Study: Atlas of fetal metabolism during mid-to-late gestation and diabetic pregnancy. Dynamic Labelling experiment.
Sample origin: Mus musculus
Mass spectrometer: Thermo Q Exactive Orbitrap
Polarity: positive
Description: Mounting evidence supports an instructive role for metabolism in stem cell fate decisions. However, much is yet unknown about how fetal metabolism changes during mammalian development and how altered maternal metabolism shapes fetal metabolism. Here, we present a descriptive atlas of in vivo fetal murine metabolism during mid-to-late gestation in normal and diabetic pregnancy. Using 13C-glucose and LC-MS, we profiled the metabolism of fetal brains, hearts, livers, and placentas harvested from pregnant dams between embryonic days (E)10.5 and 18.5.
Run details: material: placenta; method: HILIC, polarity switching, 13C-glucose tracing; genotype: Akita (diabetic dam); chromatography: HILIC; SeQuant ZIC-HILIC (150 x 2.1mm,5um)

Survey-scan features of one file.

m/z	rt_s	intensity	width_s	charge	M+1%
270.1186	332	1.2e4	16	-	-
145.1049	332	1.2e4	49	-	-
112.1174	332	1.1e4	42	-	-
116.1069	332	9.2e3	32	-	-
89.1076	332	7.6e3	32	-	-
117.0909	332	7.3e3	29	-	-
329.0037	332	7.1e3	29	-	-
173.1168	332	6.0e3	29	-	-
153.1270	332	5.7e3	26	-	-
462.1438	332	5.1e3	16	-	-
166.0528	335	6.5e4	13	-	-
237.1427	335	5.1e4	23	-	-
168.8616	335	4.4e4	26	-	-
242.0181	335	3.8e4	13	-	-
250.8069	335	3.7e4	16	-	-
121.0646	335	3.1e4	13	-	-
112.1082	335	2.9e4	48	-	-
91.0545	335	2.8e4	55	-	-
240.1081	335	2.6e4	16	-	-
259.9900	335	2.6e4	13	-	-
252.8044	335	2.4e4	26	-	-
278.0638	335	1.8e4	16	-	-
290.7991	335	1.8e4	26	-	-
198.0884	335	1.7e4	35	-	-
152.8878	335	1.7e4	16	-	-
170.8591	335	1.5e4	22	-	-
234.8331	335	1.5e4	26	-	-
98.0966	335	1.5e4	55	-	-
170.1170	335	1.5e4	49	-	-
351.0975	335	1.3e4	49	-	-
155.0811	335	1.3e4	19	-	-
371.1115	335	1.1e4	13	-	-
103.0544	335	8.8e3	13	-	-
222.1117	335	8.0e3	49	-	-
139.0750	335	7.7e3	32	-	-
103.9302	335	7.0e3	19	-	-
189.1782	335	5.2e3	26	-	-
203.1384	339	7.5e4	26	1	10
205.1000	339	2.6e4	35	-	-
215.1383	339	1.8e4	22	-	-
282.9020	339	1.8e4	13	-	-
293.0619	339	1.5e4	19	-	-
102.0551	339	1.4e4	49	-	-
419.3134	339	1.3e4	52	-	-
247.1279	339	1.2e4	19	-	-
264.7543	342	7.7e4	13	-	-
338.6864	342	6.7e4	13	-	-
334.6918	342	5.9e4	13	-	-
163.0530	342	4.3e4	16	-	-
98.9189	342	3.8e4	19	-	-
262.0676	342	3.5e4	23	-	-
134.0809	342	3.3e4	16	-	-
161.0916	342	2.5e4	19	-	-
322.7121	342	2.4e4	13	-	-
212.9554	342	2.3e4	10	-	-
126.0910	342	2.1e4	26	-	-
144.0652	342	2.1e4	16	-	-
365.1720	342	1.5e4	13	-	-
227.0784	342	1.3e4	13	-	-
230.1321	342	1.2e4	19	-	-
206.1019	342	9.5e3	49	-	-
110.0602	342	8.4e3	49	-	-
84.0447	342	5.7e3	22	-	-
194.9448	342	5.3e3	32	-	-
188.8249	345	7.6e4	13	-	-
224.1120	345	5.6e4	23	1	15
246.7829	345	3.7e4	13	-	-
340.6840	345	3.0e4	13	-	-
112.9000	345	2.8e4	13	-	-
245.1058	345	2.0e4	13	-	-
279.0922	345	1.9e4	55	-	-
120.0838	345	1.6e4	16	-	-
323.9818	345	1.4e4	19	-	-
107.0704	345	1.3e4	52	-	-
472.2378	345	1.2e4	16	-	-
96.0891	345	1.2e4	49	-	-
306.0795	345	1.2e4	13	-	-
392.6523	345	1.1e4	13	-	-
156.1015	345	1.1e4	35	-	-
129.0656	345	1.1e4	49	-	-
111.1170	345	9.4e3	39	-	-
119.0857	345	8.1e3	45	-	-
239.1478	345	7.4e3	42	-	-
191.9816	348	6.7e4	16	-	-
118.0904	348	6.5e4	16	-	-
118.0897	348	6.1e4	13	-	-
71.0690	348	6.0e4	16	-	-
116.0646	348	5.7e4	19	-	-
285.0123	348	5.6e4	13	-	-
116.0635	348	3.7e4	19	-	-
116.0844	348	3.2e4	10	-	-
116.0574	348	3.0e4	19	-	-
322.9677	348	2.8e4	13	-	-
116.0620	348	2.8e4	16	-	-
72.0723	348	1.7e4	16	-	-
98.9844	348	1.6e4	16	-	-
114.1189	348	1.5e4	49	-	-
327.1569	348	1.1e4	13	-	-
153.0654	348	7.5e3	45	-	-
102.1279	348	5.4e3	49	-	-
276.1430	351	7.8e4	16	-	-
282.1183	351	6.2e4	16	-	-
158.1172	351	4.4e4	58	-	-
95.0606	351	2.9e4	55	-	-
202.1795	351	2.8e4	55	-	-
360.0088	351	1.9e4	10	-	-
128.0703	351	1.8e4	16	-	-
98.0602	351	1.5e4	26	-	-
219.1736	351	1.0e4	49	-	-
127.0500	355	7.9e4	10	-	-
261.1434	355	2.8e4	13	-	-
113.1092	355	1.7e4	29	-	-
115.0947	355	1.5e4	52	-	-
86.0604	355	1.5e4	55	-	-
231.1692	358	7.1e4	13	-	-
112.0757	358	6.9e4	10	-	-
234.8390	358	6.9e4	13	-	-
136.0213	358	5.4e4	58	-	-
282.8383	358	4.4e4	13	-	-
354.7783	361	9.0e4	16	-	-
420.8690	381	7.4e4	12	-	-
282.2780	384	7.0e4	146	-	-
132.0651	384	6.6e4	9	-	-
192.1222	387	9.0e4	15	-	-
229.1175	387	4.8e4	18	-	-
421.1716	387	4.8e4	34	-	-
205.0675	387	4.7e4	15	-	-
109.1013	387	3.2e4	40	-	-
243.9799	387	2.3e4	25	-	-
148.0962	387	2.2e4	9	-	-
170.0571	390	4.9e4	12	-	-
232.8408	390	4.8e4	19	-	-
180.8709	390	2.8e4	19	-	-
220.1172	390	2.0e4	19	-	-
173.0805	390	1.8e4	25	-	-
170.0920	390	1.5e4	25	-	-
98.0966	390	1.2e4	31	-	-
300.8103	390	1.1e4	15	-	-
231.9876	393	5.3e4	12	-	-
314.7861	393	5.2e4	19	-	-
112.0870	393	4.9e4	22	-	-
111.0553	393	4.5e4	19	-	-
111.0684	393	4.4e4	15	-	-
216.8671	393	4.1e4	22	-	-
138.9191	393	2.9e4	31	-	-
91.0544	393	2.4e4	22	-	-
177.8782	393	2.3e4	15	-	-
138.0658	393	1.9e4	19	-	-
93.0450	393	1.8e4	15	-	-
89.0600	393	1.2e4	31	-	-
234.8391	393	1.1e4	19	-	-
283.2814	393	1.1e4	31	-	-
236.9763	396	8.5e4	13	-	-
156.0833	396	7.7e4	13	-	-
95.0858	396	6.9e4	340	-	-
290.9058	396	5.4e4	13	-	-
309.1279	396	5.0e4	18	-	-
298.8122	396	4.6e4	22	-	-
172.1328	396	3.5e4	40	-	-
212.0834	396	3.0e4	13	-	-
274.9319	396	2.8e4	13	-	-
251.9424	396	2.5e4	12	-	-
112.1088	396	2.1e4	25	-	-
188.1276	396	1.9e4	16	-	-
141.1131	396	1.8e4	34	-	-
199.1799	396	1.6e4	34	-	-
139.0498	396	1.5e4	19	-	-
113.1091	396	1.5e4	31	-	-
115.0947	396	1.4e4	31	-	-
166.0859	396	1.2e4	28	-	-
161.9044	396	1.2e4	16	-	-
146.9251	396	1.0e4	16	-	-
112.1174	396	9.8e3	25	-	-
123.1166	396	8.9e3	31	-	-
169.0853	396	8.8e3	25	-	-
81.0703	396	8.4e3	22	-	-
426.0457	399	7.3e4	13	-	-
132.1016	399	6.5e4	19	-	-
351.0788	399	5.8e4	13	-	-
144.9818	399	4.8e4	37	-	-
461.9360	399	4.8e4	13	-	-
249.0362	399	4.1e4	22	-	-
158.1172	399	3.7e4	34	-	-
137.0454	399	3.5e4	25	-	-
118.0906	399	3.4e4	28	-	-
248.1483	399	3.1e4	25	-	-
112.1162	399	2.8e4	31	-	-
144.0651	399	2.7e4	31	-	-
383.2160	399	2.7e4	37	-	-
118.0825	399	2.5e4	28	-	-
146.9801	399	2.4e4	34	-	-
138.0547	399	2.3e4	34	-	-
338.3401	399	2.2e4	37	-	-
282.8383	399	2.1e4	22	-	-
810.1293	399	1.9e4	19	-	-
354.7783	399	1.7e4	16	-	-
150.0263	399	1.7e4	31	-	-
338.8045	399	1.6e4	16	-	-
313.1744	399	1.6e4	34	-	-
228.1951	399	1.5e4	34	-	-
136.0553	399	1.5e4	19	-	-
99.0555	399	1.4e4	31	-	-
170.1171	399	1.3e4	25	-	-
280.2626	399	1.3e4	28	-	-
219.1736	399	1.2e4	31	-	-
261.1546	399	1.2e4	13	-	-
111.0806	399	1.2e4	25	-	-
262.1639	399	1.2e4	16	-	-
143.0394	399	1.2e4	16	-	-
279.1579	399	1.2e4	25	-	-
222.0965	399	1.1e4	19	-	-
221.0239	399	1.0e4	25	-	-
235.1639	399	1.0e4	22	-	-
370.7524	399	9.7e3	13	-	-
120.0807	399	9.5e3	13	-	-
157.0969	399	9.2e3	13	-	-
237.1952	399	8.9e3	16	-	-
180.0861	399	8.8e3	22	-	-
153.0905	399	8.3e3	25	-	-
167.1063	399	7.9e3	22	-	-
124.0391	399	7.6e3	25	-	-
290.2679	399	7.2e3	13	-	-
97.0276	403	3.8e4	13	-	-
174.1120	403	2.7e4	19	-	-
223.0804	403	2.6e4	19	-	-
112.1080	403	2.4e4	31	-	-
272.9761	403	1.5e4	13	-	-
260.1709	403	1.5e4	16	-	-
123.0803	403	1.5e4	31	-	-
353.2056	403	1.4e4	28	-	-
307.0425	403	1.3e4	16	-	-
186.1233	403	1.3e4	28	-	-
169.0492	403	1.1e4	13	-	-
139.1114	403	1.0e4	25	-	-
109.0761	403	9.0e3	22	-	-
115.0753	403	7.3e3	25	-	-
130.0439	406	6.9e4	10	-	-
171.0162	406	6.2e4	16	-	-
116.0342	406	5.7e4	13	-	-
192.9981	406	4.9e4	10	-	-
155.0423	406	4.5e4	13	-	-
331.1656	406	1.5e4	13	-	-
422.1746	406	8.7e3	19	-	-
154.0861	406	6.6e3	22	-	-
338.1808	409	8.6e4	22	1	16
86.0514	409	8.3e4	22	-	-
167.0212	409	8.2e4	22	-	-
261.1435	409	7.5e4	13	-	-
131.0469	409	6.2e4	19	-	-
114.0549	409	4.7e4	22	-	-
244.9694	409	2.8e4	12	-	-
252.1434	409	2.6e4	16	-	-
260.9430	409	2.6e4	13	-	-
740.0241	409	2.2e4	12	-	-
112.0393	409	2.1e4	16	-	-
263.0729	409	2.0e4	22	-	-
85.0287	409	1.9e4	22	-	-
89.1076	409	1.3e4	25	-	-
402.0181	412	8.9e4	12	-	-
104.1072	412	7.9e4	22	-	-
386.0439	412	6.9e4	12	-	-
174.0868	412	6.7e4	19	-	-
151.0474	412	6.3e4	25	-	-
686.0950	412	5.3e4	25	-	-
542.0657	412	5.2e4	22	-	-
310.0555	412	5.2e4	12	-	-
73.7898	412	4.7e4	12	-	-
212.0866	412	4.0e4	34	-	-
428.0349	412	2.7e4	12	-	-
90.0581	412	2.7e4	13	-	-
524.0555	412	2.5e4	12	-	-
121.0282	412	2.3e4	12	-	-
168.0053	412	2.3e4	16	-	-
158.1537	412	1.8e4	34	-	-
152.0470	412	1.3e4	31	-	-
114.1187	412	8.8e3	31	-	-
125.0959	412	8.2e3	25	-	-
209.0680	415	7.9e4	25	-	-
250.1493	415	5.9e4	16	-	-
219.1333	415	5.6e4	19	-	-
152.0314	415	4.6e4	19	-	-
178.0582	415	4.6e4	52	-	-
422.1039	415	4.6e4	28	-	-
156.0418	415	4.3e4	37	-	-
92.0167	415	4.1e4	22	-	-
212.0839	415	3.5e4	16	-	-
225.0459	415	3.0e4	19	-	-
146.1648	415	2.5e4	34	-	-
384.0011	415	2.4e4	13	-	-
401.2126	415	2.4e4	22	-	-
302.0697	415	1.5e4	16	-	-
73.0653	415	1.0e4	31	-	-
330.0713	418	8.5e4	30	-	-
203.0520	418	8.3e4	31	-	-
179.0480	418	7.8e4	22	-	-
241.1537	418	2.7e4	37	-	-
97.0285	418	1.4e4	25	-	-
283.1087	421	3.9e4	18	-	-
230.9212	421	3.9e4	12	-	-
98.9825	421	3.5e4	24	-	-
361.0858	425	6.5e4	18	-	-
86.0956	425	5.8e4	15	-	-
71.0726	425	3.5e4	12	-	-
507.1517	428	6.8e4	18	-	-
130.1590	428	4.6e4	65	-	-
484.1126	428	3.8e4	21	-	-
71.0712	428	2.3e4	24	-	-
72.0556	431	7.8e4	18	-	-
87.0789	431	7.5e4	15	-	-
487.1963	431	7.0e4	18	-	-
306.0062	431	5.5e4	15	-	-
336.0857	431	4.8e4	21	-	-
491.1774	431	4.1e4	18	-	-
132.0905	434	6.6e4	15	-	-
290.0325	434	5.0e4	12	-	-
272.0447	434	3.8e4	12	-	-
180.9827	434	3.7e4	12	-	-
225.1227	434	3.1e4	24	-	-
367.1483	434	2.6e4	24	-	-
479.1374	437	9.1e4	18	-	-
330.1379	437	7.5e4	34	-	-
208.9775	437	4.2e4	12	-	-
463.1631	437	4.0e4	12	-	-
229.0873	437	3.7e4	18	-	-
249.0530	437	3.2e4	12	-	-
173.0916	440	9.1e4	12	-	-
295.1011	440	6.0e4	28	-	-
335.0934	440	5.1e4	28	-	-
242.0893	440	3.7e4	13	-	-
441.1814	440	3.4e4	15	-	-
266.1223	440	2.7e4	16	-	-
127.0864	440	2.5e4	16	-	-
177.1230	440	2.3e4	16	-	-
161.1361	440	2.2e4	26	-	-
176.0548	443	6.6e4	10	-	-
74.0241	443	6.6e4	13	-	-
158.0444	443	6.2e4	10	-	-
193.9822	443	6.0e4	13	-	-
162.9554	443	5.6e4	23	-	-
89.0429	443	5.4e4	13	-	-
98.9840	443	4.8e4	28	-	-
246.1802	443	2.6e4	13	-	-
274.0674	443	2.2e4	16	-	-
377.0468	443	2.1e4	19	-	-
184.0574	443	1.8e4	32	-	-
422.1038	443	1.7e4	13	-	-
467.1346	443	1.6e4	13	-	-
184.0620	446	9.0e4	29	-	-
198.0520	446	7.7e4	22	-	-
483.1086	446	5.8e4	25	-	-
254.0181	446	5.7e4	22	-	-
227.1131	446	5.1e4	13	-	-
412.1112	446	3.0e4	16	-	-
275.9999	446	2.7e4	16	-	-
300.0053	446	2.6e4	23	-	-
345.1043	446	1.6e4	16	-	-
232.0397	446	1.5e4	29	-	-
112.0757	446	9.7e3	29	-	-
384.1134	449	6.9e4	13	-	-
112.9999	449	6.2e4	16	-	-
160.9666	449	3.8e4	32	-	-
297.0335	449	3.6e4	22	-	-
260.0261	449	3.2e4	16	-	-
128.0816	449	2.1e4	13	-	-
184.0560	449	1.9e4	23	-	-
421.1093	449	1.8e4	16	-	-
285.1182	449	1.6e4	13	-	-
279.0467	449	1.3e4	29	-	-
164.1164	449	1.2e4	16	-	-
253.0511	449	1.0e4	26	-	-
206.1288	449	9.4e3	32	-	-
146.9252	449	8.4e3	26	-	-
157.0797	453	6.3e4	39	-	-
461.1367	453	5.3e4	26	1	25
433.1152	453	4.9e4	20	-	-
195.0422	453	4.1e4	13	-	-
212.1046	453	3.4e4	56	-	-
146.1648	453	3.0e4	59	-	-
212.0865	453	2.9e4	22	-	-
244.0101	453	2.7e4	23	-	-
112.1089	453	2.0e4	36	-	-
168.9630	453	1.8e4	26	-	-
139.1226	453	9.0e3	179	-	-
113.1183	453	7.8e3	16	-	-
149.0261	453	6.2e3	23	-	-
395.1595	456	9.0e4	23	1	12
76.0398	456	7.9e4	16	-	-
417.1411	456	7.2e4	16	1	14
146.9816	456	5.7e4	26	-	-
86.0968	456	5.4e4	68	-	-
228.0363	456	5.2e4	26	-	-
389.1195	456	4.7e4	16	-	-
106.0864	456	4.6e4	19	-	-
361.0730	456	4.5e4	13	-	-
284.0313	456	2.8e4	39	-	-
184.0889	456	2.8e4	20	-	-
184.0469	456	1.8e4	26	-	-
358.1053	456	1.7e4	16	-	-
189.1784	456	1.5e4	206	-	-
427.1041	456	1.5e4	13	-	-
